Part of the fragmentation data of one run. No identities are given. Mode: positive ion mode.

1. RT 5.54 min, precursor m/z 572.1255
mz <- c(88.0762, 217.1590, 307.0999, 331.0998, 343.1002, 349.1105, 361.1107, 391.1208, 451.1418, 549.1089)
ab <- c(250, 101, 112, 143, 67, 177, 161, 148, 999, 221)

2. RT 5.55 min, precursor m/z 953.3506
mz <- c(189.1639, 217.1588, 235.1693, 397.2222, 477.1791)
ab <- c(65, 999, 309, 106, 173)

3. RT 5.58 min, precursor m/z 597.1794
mz <- c(298.9747, 316.9849, 387.1451, 435.1693, 453.1799, 455.1039, 515.1263, 533.1370, 551.1476, 574.1628)
ab <- c(68, 41, 48, 150, 105, 42, 588, 410, 999, 49)

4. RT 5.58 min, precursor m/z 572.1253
mz <- c(217.1586, 235.1711, 307.0992, 331.0978, 343.0996, 349.1088, 361.1093, 391.1213, 451.1419, 549.1127)
ab <- c(97, 49, 88, 179, 61, 190, 73, 123, 999, 64)

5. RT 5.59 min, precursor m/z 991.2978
mz <- c(217.1585, 235.1694, 515.1251, 533.1368, 551.1472, 677.1796, 695.1909, 746.3139, 749.2949, 911.3431)
ab <- c(160, 167, 948, 801, 531, 999, 134, 90, 360, 837)

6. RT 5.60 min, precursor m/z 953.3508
mz <- c(95.0860, 189.1641, 217.1588, 235.1693, 397.2224, 477.1796)
ab <- c(12, 27, 999, 553, 532, 149)

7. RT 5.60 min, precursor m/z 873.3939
mz <- c(85.0289, 95.0861, 189.1644, 217.1588, 235.1694, 397.2223, 477.1801)
ab <- c(11, 12, 24, 999, 504, 373, 76)

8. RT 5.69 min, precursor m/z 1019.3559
mz <- c(216.1512, 217.1584, 330.0912, 331.0976, 349.1097, 451.1412, 493.1518, 537.1451, 555.1489, 670.3873)
ab <- c(126, 113, 99, 136, 147, 999, 286, 111, 108, 118)

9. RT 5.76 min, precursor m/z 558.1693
mz <- c(159.1173, 201.1639, 219.1745, 256.9640, 274.9742, 298.9750, 316.9852, 334.9958, 517.1420, 535.1519)
ab <- c(85, 534, 93, 73, 77, 93, 999, 465, 295, 384)

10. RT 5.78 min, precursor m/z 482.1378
mz <- c(107.0859, 219.0182, 233.1531, 234.1570, 261.0281, 361.1535, 379.1636, 441.1109, 459.1211, 482.1371)
ab <- c(34, 61, 31, 42, 35, 40, 101, 582, 999, 56)

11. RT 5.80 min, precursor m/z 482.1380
mz <- c(219.0179, 237.0278, 280.9644, 298.9737, 302.9772, 361.1526, 379.1639, 441.1109, 459.1212, 482.1373)
ab <- c(31, 30, 34, 39, 54, 93, 225, 770, 999, 86)

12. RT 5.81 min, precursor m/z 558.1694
mz <- c(158.9959, 201.1641, 219.0173, 256.9647, 298.9748, 316.9856, 334.9949, 396.2448, 517.1418, 535.1526)
ab <- c(44, 93, 51, 44, 238, 351, 116, 55, 999, 379)

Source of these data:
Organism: Petasites hybridus
Mass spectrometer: Orbitrap Fusion
Sample: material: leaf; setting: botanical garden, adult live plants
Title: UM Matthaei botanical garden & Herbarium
